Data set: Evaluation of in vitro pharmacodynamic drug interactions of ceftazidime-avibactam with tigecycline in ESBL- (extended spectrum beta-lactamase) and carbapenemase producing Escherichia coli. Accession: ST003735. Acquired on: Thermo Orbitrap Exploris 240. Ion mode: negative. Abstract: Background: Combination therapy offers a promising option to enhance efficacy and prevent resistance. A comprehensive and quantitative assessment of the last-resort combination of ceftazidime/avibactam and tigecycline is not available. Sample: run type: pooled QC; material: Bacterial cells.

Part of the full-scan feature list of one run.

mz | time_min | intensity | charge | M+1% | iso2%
148.0519 | 3.17 | 1.4e5 | - | - | -
213.0897 | 3.17 | 1.4e5 | - | - | -
206.9329 | 3.17 | 1.4e5 | - | - | -
65.9986 | 3.17 | 1.3e5 | - | - | -
200.0944 | 3.17 | 1.3e5 | - | - | -
136.0518 | 3.17 | 1.2e5 | - | - | -
122.0362 | 3.17 | 1.2e5 | - | - | -
121.0522 | 3.17 | 1.2e5 | - | - | -
105.0460 | 3.17 | 1.2e5 | - | - | -
417.8734 | 3.17 | 1.0e5 | - | - | -
250.8920 | 3.18 | 9.6e5 | - | - | -
225.8700 | 3.18 | 3.6e5 | - | - | -
161.8852 | 3.18 | 2.7e5 | - | - | -
161.9139 | 3.18 | 2.6e5 | - | - | -
244.8973 | 3.18 | 1.0e5 | - | - | -
146.9662 | 3.19 | 2.0e6 | - | - | -
223.8726 | 3.19 | 1.8e6 | - | - | -
163.8823 | 3.19 | 1.2e5 | - | - | -
73.0296 | 3.20 | 8.8e5 | - | - | -
194.8559 | 3.20 | 8.4e5 | - | - | -
196.8531 | 3.20 | 6.2e5 | - | - | -
198.8511 | 3.20 | 2.3e5 | - | - | -
171.8320 | 3.20 | 1.1e5 | - | - | -
61.0182 | 3.21 | 2.0e6 | - | - | -
136.8634 | 3.22 | 7.3e5 | - | - | -
61.0182 | 3.23 | 1.9e6 | - | - | -
194.9740 | 3.24 | 1.1e6 | - | - | -
73.0296 | 3.24 | 9.1e5 | - | - | -
275.0115 | 3.24 | 6.4e5 | - | - | -
277.0096 | 3.24 | 2.9e5 | 1 | 11 | -
198.0788 | 3.24 | 2.1e5 | - | - | -
225.0897 | 3.24 | 1.5e5 | - | - | -
210.0788 | 3.24 | 1.2e5 | - | - | -
183.0679 | 3.24 | 1.2e5 | - | - | -
189.0785 | 3.24 | 1.2e5 | - | - | -
185.0836 | 3.24 | 1.1e5 | - | - | -
163.9085 | 3.24 | 1.1e5 | - | - | -
184.0631 | 3.24 | 1.1e5 | - | - | -
212.0945 | 3.24 | 1.1e5 | - | - | -
167.8369 | 3.26 | 1.3e6 | - | - | -
109.0409 | 3.26 | 6.0e5 | - | - | -
99.0089 | 3.26 | 5.4e5 | - | - | -
155.0020 | 3.27 | 4.7e5 | - | - | -
129.0559 | 3.27 | 3.5e5 | 1 | 7 | -
172.8303 | 3.27 | 1.6e5 | 1 | 11 | 45
171.8321 | 3.28 | 5.3e5 | - | - | -
170.8335 | 3.28 | 3.2e5 | - | - | -
184.9190 | 3.28 | 1.0e5 | - | - | -
136.8634 | 3.29 | 7.9e5 | - | - | -
180.9238 | 3.29 | 7.5e5 | - | - | -
156.9125 | 3.29 | 1.0e5 | - | - | -
153.0196 | 3.30 | 1.3e5 | - | - | -
249.8409 | 3.30 | 1.2e5 | - | - | -
114.9362 | 3.32 | 1.1e5 | - | - | -
109.0409 | 3.33 | 8.8e5 | - | - | -
91.0303 | 3.33 | 6.1e5 | - | - | -
145.0522 | 3.33 | 5.0e5 | - | - | -
132.0569 | 3.33 | 4.5e5 | 1 | 8 | -
107.0445 | 3.33 | 4.1e5 | - | - | -
107.0365 | 3.33 | 3.9e5 | - | - | -
68.0143 | 3.33 | 3.7e5 | - | - | -
92.0255 | 3.33 | 3.0e5 | - | - | -
130.0413 | 3.33 | 3.0e5 | - | - | -
133.0522 | 3.33 | 2.5e5 | - | - | -
118.0413 | 3.33 | 2.5e5 | - | - | -
148.0518 | 3.33 | 1.9e5 | - | - | -
131.0365 | 3.33 | 1.7e5 | - | - | -
147.0679 | 3.33 | 1.6e5 | - | - | -
134.0726 | 3.33 | 1.4e5 | - | - | -
138.0675 | 3.33 | 1.4e5 | - | - | -
136.0518 | 3.33 | 1.4e5 | - | - | -
144.0569 | 3.33 | 1.3e5 | - | - | -
150.0675 | 3.33 | 1.2e5 | - | - | -
107.0252 | 3.33 | 1.0e5 | - | - | -
99.0089 | 3.35 | 8.5e5 | 1 | 5 | -
136.8634 | 3.35 | 7.1e5 | - | - | -
131.0352 | 3.35 | 4.0e5 | - | - | -
205.9377 | 3.36 | 4.1e5 | - | - | -
292.8725 | 3.37 | 1.0e5 | - | - | -
61.0182 | 3.38 | 1.9e6 | - | - | -
159.0679 | 3.39 | 2.0e5 | 1 | 12 | -
294.8704 | 3.39 | 1.0e5 | - | - | -
145.0522 | 3.40 | 3.4e5 | - | - | -
131.0366 | 3.40 | 1.7e5 | 1 | 16 | -
106.0411 | 3.42 | 1.8e6 | - | - | -
61.0182 | 3.44 | 2.0e6 | - | - | -
61.0182 | 3.45 | 1.9e6 | - | - | -
169.8341 | 3.45 | 1.4e6 | - | - | -
155.0020 | 3.46 | 5.0e5 | - | - | -
173.8294 | 3.46 | 1.7e5 | - | - | -
275.1041 | 3.46 | 1.0e5 | - | - | -
167.8370 | 3.48 | 1.4e6 | - | - | -
136.8634 | 3.49 | 7.3e5 | - | - | -
172.9582 | 3.50 | 1.7e5 | - | - | -
61.9885 | 3.53 | 2.1e6 | - | - | -
61.0182 | 3.54 | 1.9e6 | - | - | -
73.0296 | 3.54 | 9.9e5 | - | - | -
114.9365 | 3.54 | 1.0e5 | - | - | -
194.9740 | 3.58 | 1.2e6 | 1 | 6 | 40
275.0115 | 3.58 | 6.7e5 | 1 | 10 | 41
171.0679 | 3.58 | 5.2e5 | - | - | -
186.0788 | 3.58 | 3.5e5 | - | - | -
157.0523 | 3.58 | 3.4e5 | - | - | -
213.0897 | 3.58 | 2.6e5 | - | - | -
198.0788 | 3.58 | 2.6e5 | - | - | -
172.0632 | 3.58 | 1.9e5 | - | - | -
173.0836 | 3.58 | 1.8e5 | - | - | -
225.0897 | 3.58 | 1.6e5 | - | - | -
200.0944 | 3.58 | 1.6e5 | - | - | -
210.0788 | 3.58 | 1.6e5 | - | - | -
183.0679 | 3.58 | 1.5e5 | - | - | -
189.0785 | 3.58 | 1.4e5 | - | - | -
185.0836 | 3.58 | 1.3e5 | - | - | -
177.0785 | 3.58 | 1.3e5 | - | - | -
161.0836 | 3.58 | 1.1e5 | - | - | -
239.1053 | 3.58 | 1.1e5 | - | - | -
121.0297 | 3.60 | 1.2e5 | - | - | -
136.8634 | 3.61 | 8.1e5 | - | - | -
275.0115 | 3.62 | 5.5e5 | - | - | -
277.0096 | 3.62 | 2.4e5 | - | - | -
210.0788 | 3.63 | 1.3e5 | - | - | -
73.0296 | 3.64 | 1.1e6 | - | - | -
236.0040 | 3.64 | 2.1e5 | - | - | -
61.0182 | 3.66 | 2.0e6 | - | - | -
152.0297 | 3.68 | 5.3e5 | - | - | -
107.0365 | 3.68 | 4.0e5 | - | - | -
107.0446 | 3.68 | 3.8e5 | - | - | -
92.0255 | 3.68 | 3.1e5 | - | - | -
131.0365 | 3.68 | 2.4e5 | - | - | -
82.0299 | 3.68 | 1.9e5 | - | - | -
65.9986 | 3.68 | 1.6e5 | - | - | -
110.0362 | 3.68 | 1.5e5 | - | - | -
114.9364 | 3.68 | 1.3e5 | - | - | -
147.0679 | 3.68 | 1.3e5 | - | - | -
67.0303 | 3.68 | 1.2e5 | - | - | -
90.0099 | 3.69 | 1.3e5 | - | - | -
121.0297 | 3.69 | 1.1e5 | - | - | -
66.0099 | 3.69 | 1.0e5 | - | - | -
159.0679 | 3.71 | 3.2e5 | 1 | 8 | -
163.0628 | 3.71 | 2.8e5 | - | - | -
198.0788 | 3.71 | 2.3e5 | 1 | 12 | -
183.0679 | 3.71 | 1.5e5 | - | - | -
175.0628 | 3.71 | 1.5e5 | - | - | -
205.0733 | 3.71 | 1.3e5 | - | - | -
162.0675 | 3.71 | 1.2e5 | - | - | -
61.0182 | 3.72 | 1.9e6 | - | - | -
83.0252 | 3.72 | 1.6e6 | - | - | -
124.0518 | 3.72 | 4.0e5 | 1 | 7 | -
132.0569 | 3.72 | 3.9e5 | 1 | 9 | -
145.0522 | 3.72 | 3.9e5 | - | - | -
130.0413 | 3.72 | 2.7e5 | - | - | -
120.0569 | 3.72 | 2.5e5 | - | - | -
118.0413 | 3.72 | 2.3e5 | - | - | -
133.0522 | 3.72 | 2.2e5 | - | - | -
131.0365 | 3.72 | 1.8e5 | - | - | -
105.0460 | 3.72 | 1.5e5 | - | - | -
123.0566 | 3.72 | 1.5e5 | - | - | -
121.0522 | 3.72 | 1.4e5 | - | - | -
147.0679 | 3.72 | 1.3e5 | - | - | -
122.0362 | 3.72 | 1.3e5 | - | - | -
136.0518 | 3.72 | 1.3e5 | - | - | -
134.0726 | 3.72 | 1.2e5 | - | - | -
134.0362 | 3.72 | 1.2e5 | - | - | -
107.0252 | 3.72 | 1.0e5 | - | - | -
144.0569 | 3.72 | 1.0e5 | - | - | -
65.0146 | 3.73 | 1.6e6 | - | - | -
233.9848 | 3.73 | 1.0e5 | - | - | -
73.0296 | 3.74 | 1.1e6 | - | - | -
171.0679 | 3.74 | 5.3e5 | 1 | 10 | -
157.0522 | 3.74 | 3.4e5 | - | - | -
186.0788 | 3.74 | 3.2e5 | 1 | 12 | -
213.0897 | 3.74 | 2.2e5 | - | - | -
172.0632 | 3.74 | 2.0e5 | - | - | -
225.0897 | 3.74 | 1.4e5 | - | - | -
210.0788 | 3.74 | 1.4e5 | - | - | -
242.1230 | 3.74 | 1.3e5 | - | - | -
184.0631 | 3.74 | 1.3e5 | - | - | -
187.0629 | 3.74 | 1.0e5 | - | - | -
171.8319 | 3.75 | 1.0e5 | - | - | -
131.0365 | 3.76 | 1.4e5 | - | - | -
147.0680 | 3.76 | 1.1e5 | - | - | -
241.1196 | 3.77 | 1.1e6 | - | - | -
121.0297 | 3.77 | 1.1e5 | - | - | -
136.8634 | 3.78 | 4.0e5 | - | - | -
214.0221 | 3.78 | 3.2e5 | - | - | -
106.0412 | 3.79 | 1.6e6 | - | - | -
341.0160 | 3.79 | 2.7e5 | - | - | -
61.0182 | 3.80 | 2.0e6 | - | - | -
248.9248 | 3.80 | 8.4e5 | 1 | 6 | 57
155.0020 | 3.80 | 5.1e5 | - | - | -
250.9516 | 3.80 | 3.0e5 | - | - | -
116.9287 | 3.80 | 2.9e5 | - | - | -
152.0234 | 3.80 | 1.8e5 | - | - | -
65.0146 | 3.81 | 9.4e5 | - | - | -
364.9820 | 3.81 | 5.8e5 | 1 | 11 | 44
108.0205 | 3.81 | 2.2e5 | - | - | -
158.9393 | 3.81 | 1.1e5 | - | - | -
73.0296 | 3.83 | 1.1e6 | - | - | -
325.0419 | 3.83 | 5.7e5 | 1 | 12 | -
252.9201 | 3.83 | 1.3e5 | - | - | -
61.0183 | 3.85 | 2.0e6 | - | - | -
83.0252 | 3.86 | 1.3e6 | - | - | -
145.0522 | 3.86 | 2.4e5 | - | - | -
107.0446 | 3.86 | 2.1e5 | - | - | -
130.0413 | 3.86 | 1.9e5 | - | - | -
118.0413 | 3.86 | 1.6e5 | - | - | -
65.9986 | 3.86 | 1.4e5 | - | - | -
131.0366 | 3.86 | 1.3e5 | - | - | -
114.9365 | 3.86 | 1.0e5 | - | - | -
61.0182 | 3.88 | 2.0e6 | - | - | -
73.0296 | 3.88 | 1.1e6 | - | - | -
136.8634 | 3.88 | 5.5e5 | - | - | -
186.1138 | 3.89 | 1.1e5 | - | - | -
73.0296 | 3.93 | 1.1e6 | - | - | -
194.9740 | 3.94 | 7.8e5 | - | - | -
196.9722 | 3.94 | 3.4e5 | - | - | -
163.9085 | 3.94 | 1.1e5 | - | - | -
275.0115 | 3.96 | 4.3e5 | - | - | -
205.9377 | 3.96 | 3.4e5 | - | - | -
227.9843 | 3.96 | 2.2e5 | - | - | -
277.0096 | 3.96 | 2.0e5 | - | - | -
204.9350 | 3.96 | 1.4e5 | - | - | -
251.9955 | 3.96 | 1.0e5 | - | - | -
61.0183 | 3.97 | 1.9e6 | - | - | -
179.0384 | 3.97 | 1.3e5 | - | - | -
136.8634 | 3.99 | 6.4e5 | - | - | -
146.9662 | 4.02 | 3.6e5 | - | - | -
109.0409 | 4.06 | 1.2e6 | 1 | 4 | -
91.0303 | 4.06 | 8.7e5 | 1 | 6 | -
145.0522 | 4.06 | 7.9e5 | - | - | -
170.8335 | 4.06 | 7.7e5 | - | - | -
107.0365 | 4.06 | 7.5e5 | - | - | -
132.0569 | 4.06 | 6.7e5 | 1 | 6 | -
124.0518 | 4.06 | 6.2e5 | 1 | 4 | -
68.0143 | 4.06 | 5.1e5 | - | - | -
130.0413 | 4.06 | 4.6e5 | - | - | -
171.0679 | 4.06 | 4.4e5 | 1 | 8 | -
157.0522 | 4.06 | 4.4e5 | 1 | 11 | -
92.0255 | 4.06 | 4.3e5 | - | - | -
133.0522 | 4.06 | 4.2e5 | - | - | -
131.0365 | 4.06 | 4.0e5 | - | - | -
120.0569 | 4.06 | 3.9e5 | - | - | -
118.0413 | 4.06 | 3.7e5 | - | - | -
159.0679 | 4.06 | 3.7e5 | 1 | 8 | -
186.0788 | 4.06 | 3.3e5 | 1 | 7 | -
148.0519 | 4.06 | 3.1e5 | - | - | -
82.0299 | 4.06 | 3.0e5 | - | - | -
163.0628 | 4.06 | 2.9e5 | - | - | -
65.9986 | 4.06 | 2.7e5 | - | - | -
147.0680 | 4.06 | 2.5e5 | - | - | -
105.0460 | 4.06 | 2.4e5 | - | - | -
123.0566 | 4.06 | 2.3e5 | - | - | -
110.0362 | 4.06 | 2.2e5 | - | - | -
172.0632 | 4.06 | 2.1e5 | - | - | -
198.0788 | 4.06 | 2.1e5 | - | - | -
173.0836 | 4.06 | 2.0e5 | - | - | -
121.0522 | 4.06 | 2.0e5 | - | - | -
67.0303 | 4.06 | 2.0e5 | - | - | -
134.0362 | 4.06 | 2.0e5 | - | - | -
136.0518 | 4.06 | 1.9e5 | - | - | -
134.0726 | 4.06 | 1.9e5 | - | - | -
150.0675 | 4.06 | 1.9e5 | - | - | -
144.0570 | 4.06 | 1.7e5 | - | - | -
97.0409 | 4.06 | 1.7e5 | - | - | -
122.0362 | 4.06 | 1.7e5 | - | - | -
114.9365 | 4.06 | 1.7e5 | - | - | -
138.0675 | 4.06 | 1.6e5 | - | - | -
213.0897 | 4.06 | 1.6e5 | - | - | -
107.0252 | 4.06 | 1.6e5 | - | - | -
66.0099 | 4.06 | 1.5e5 | - | - | -
96.0569 | 4.06 | 1.5e5 | - | - | -
225.0897 | 4.06 | 1.5e5 | - | - | -
95.0252 | 4.06 | 1.5e5 | - | - | -
116.0256 | 4.06 | 1.5e5 | - | - | -
90.0099 | 4.06 | 1.4e5 | - | - | -
175.0628 | 4.06 | 1.4e5 | - | - | -
104.0256 | 4.06 | 1.3e5 | - | - | -
189.0785 | 4.06 | 1.3e5 | - | - | -
205.0734 | 4.06 | 1.2e5 | - | - | -
200.0945 | 4.06 | 1.1e5 | - | - | -
161.0836 | 4.06 | 1.1e5 | - | - | -
184.0631 | 4.06 | 1.1e5 | - | - | -
210.0788 | 4.06 | 1.1e5 | - | - | -
146.0726 | 4.06 | 1.0e5 | - | - | -
212.0944 | 4.06 | 1.0e5 | - | - | -
190.0737 | 4.06 | 9.9e4 | - | - | -
108.0569 | 4.06 | 9.9e4 | - | - | -
170.0921 | 4.08 | 1.9e6 | - | - | -
73.0296 | 4.08 | 1.1e6 | - | - | -
131.0366 | 4.08 | 2.4e5 | - | - | -
61.0182 | 4.09 | 1.9e6 | - | - | -
168.8365 | 4.09 | 5.0e5 | - | - | -
304.9793 | 4.10 | 9.8e4 | - | - | -
194.9740 | 4.11 | 8.3e5 | - | - | -
275.0114 | 4.11 | 5.5e5 | 1 | 9 | 48
196.9722 | 4.11 | 3.7e5 | - | - | -
204.9350 | 4.11 | 1.8e5 | - | - | -
316.1882 | 4.11 | 1.1e5 | - | - | -
227.1041 | 4.11 | 1.1e5 | - | - | -
61.0182 | 4.12 | 2.0e6 | - | - | -
137.1047 | 4.12 | 4.6e5 | - | - | -
229.9824 | 4.12 | 1.1e5 | - | - | -
294.8704 | 4.12 | 1.0e5 | - | - | -
87.0089 | 4.13 | 8.0e5 | - | - | -
136.8634 | 4.15 | 5.4e5 | - | - | -
146.9662 | 4.16 | 3.6e5 | - | - | -
131.0365 | 4.16 | 9.8e4 | - | - | -
236.9531 | 4.17 | 1.2e5 | - | - | -
194.9061 | 4.19 | 2.9e5 | - | - | -
168.8365 | 4.20 | 6.2e5 | - | - | -
136.8634 | 4.20 | 6.0e5 | - | - | -
283.0687 | 4.20 | 2.5e5 | 1 | 14 | -
137.1047 | 4.21 | 6.5e5 | - | - | -
107.0446 | 4.21 | 2.7e5 | - | - | -
114.9365 | 4.21 | 1.1e5 | - | - | -
65.0146 | 4.22 | 9.5e5 | - | - | -
145.0522 | 4.22 | 3.1e5 | - | - | -
132.0570 | 4.22 | 3.0e5 | - | - | -
68.0143 | 4.22 | 2.5e5 | - | - | -
131.0365 | 4.22 | 1.3e5 | - | - | -
179.0384 | 4.22 | 1.2e5 | - | - | -
147.0680 | 4.22 | 1.0e5 | - | - | -
61.0182 | 4.27 | 2.0e6 | - | - | -
203.9397 | 4.27 | 7.7e5 | - | - | -
177.0785 | 4.27 | 1.4e5 | - | - | -
251.9954 | 4.27 | 1.2e5 | - | - | -
207.9350 | 4.27 | 9.9e4 | - | - | -
65.0146 | 4.30 | 1.1e6 | - | - | -
137.1047 | 4.30 | 9.1e5 | - | - | -
136.8634 | 4.31 | 6.3e5 | - | - | -
131.0365 | 4.34 | 1.4e5 | - | - | -
330.0696 | 4.37 | 1.1e5 | - | - | -
131.0365 | 4.40 | 1.1e5 | - | - | -
146.9662 | 4.41 | 3.6e5 | - | - | -
179.0384 | 4.41 | 1.3e5 | - | - | -
61.0182 | 4.42 | 2.0e6 | - | - | -
130.0875 | 4.42 | 3.9e5 | - | - | -
61.0182 | 4.45 | 1.9e6 | - | - | -
83.0252 | 4.45 | 8.5e5 | - | - | -
146.9662 | 4.45 | 4.2e5 | - | - | -
137.1047 | 4.46 | 1.4e6 | - | - | -
130.0875 | 4.47 | 3.9e5 | - | - | -
141.0171 | 4.48 | 9.8e5 | - | - | -
145.0522 | 4.48 | 3.2e5 | - | - | -
107.0446 | 4.48 | 2.5e5 | - | - | -
130.0413 | 4.48 | 2.3e5 | - | - | -
159.0680 | 4.48 | 1.8e5 | - | - | -
179.0384 | 4.48 | 1.1e5 | - | - | -
105.0460 | 4.48 | 1.1e5 | - | - | -
134.0362 | 4.48 | 1.0e5 | - | - | -
136.8634 | 4.50 | 6.7e5 | - | - | -
261.1247 | 4.52 | 3.9e5 | 1 | 15 | -
61.0183 | 4.53 | 1.9e6 | - | - | -
180.9238 | 4.55 | 7.6e5 | - | - | -
241.1196 | 4.55 | 1.6e5 | - | - | -
275.0114 | 4.56 | 2.0e5 | - | - | -
174.8274 | 4.56 | 1.1e5 | - | - | -
259.0760 | 4.56 | 1.1e5 | - | - | -
61.0182 | 4.57 | 2.0e6 | - | - | -
121.0297 | 4.58 | 1.3e5 | - | - | -
170.8335 | 4.59 | 1.2e6 | 1 | 5 | 46
168.8365 | 4.59 | 8.2e5 | - | - | -
174.8293 | 4.59 | 2.3e5 | - | - | -
180.9238 | 4.61 | 8.1e5 | - | - | -
182.9218 | 4.61 | 3.4e5 | - | - | -
234.7617 | 4.61 | 2.9e5 | - | - | -
230.7665 | 4.62 | 2.8e5 | - | - | -
172.8322 | 4.62 | 1.7e5 | - | - | -
179.0383 | 4.62 | 1.1e5 | - | - | -
136.8634 | 4.63 | 6.6e5 | - | - | -
194.9739 | 4.64 | 2.0e5 | - | - | -
184.9190 | 4.66 | 1.2e5 | - | - | -
236.7592 | 4.66 | 1.0e5 | - | - | -
232.7641 | 4.68 | 3.7e5 | - | - | -
73.0296 | 4.69 | 5.8e5 | - | - | -
269.8896 | 4.69 | 1.0e5 | - | - | -
187.8397 | 4.70 | 1.0e5 | - | - | -
145.0522 | 4.71 | 1.1e5 | - | - | -
141.0171 | 4.72 | 1.2e6 | - | - | -
195.8554 | 4.72 | 7.4e5 | - | - | -
245.8452 | 4.72 | 4.4e5 | 1 | 3 | 105
249.8408 | 4.73 | 1.8e5 | - | - | -
197.8524 | 4.74 | 8.1e5 | 1 | 7 | 25
137.1047 | 4.75 | 1.9e6 | - | - | -
130.0875 | 4.75 | 5.4e5 | - | - | -
201.8484 | 4.75 | 1.4e5 | - | - | -
73.0296 | 4.76 | 7.3e5 | - | - | -
150.0424 | 4.77 | 4.0e5 | - | - | -
115.0402 | 4.79 | 2.4e5 | - | - | -
61.0182 | 4.80 | 2.1e6 | - | - | -
73.0296 | 4.81 | 8.2e5 | - | - | -
123.9023 | 4.82 | 7.1e5 | - | - | -
153.0655 | 4.82 | 3.8e5 | - | - | -
141.0171 | 4.84 | 1.2e6 | - | - | -
125.8993 | 4.84 | 2.2e5 | - | - | -
106.0412 | 4.85 | 1.4e6 | - | - | -
145.0521 | 4.85 | 1.4e5 | - | - | -
186.0787 | 4.85 | 1.0e5 | - | - | -
150.0423 | 4.86 | 1.3e6 | 1 | 6 | -
169.0887 | 4.86 | 9.0e5 | - | - | -
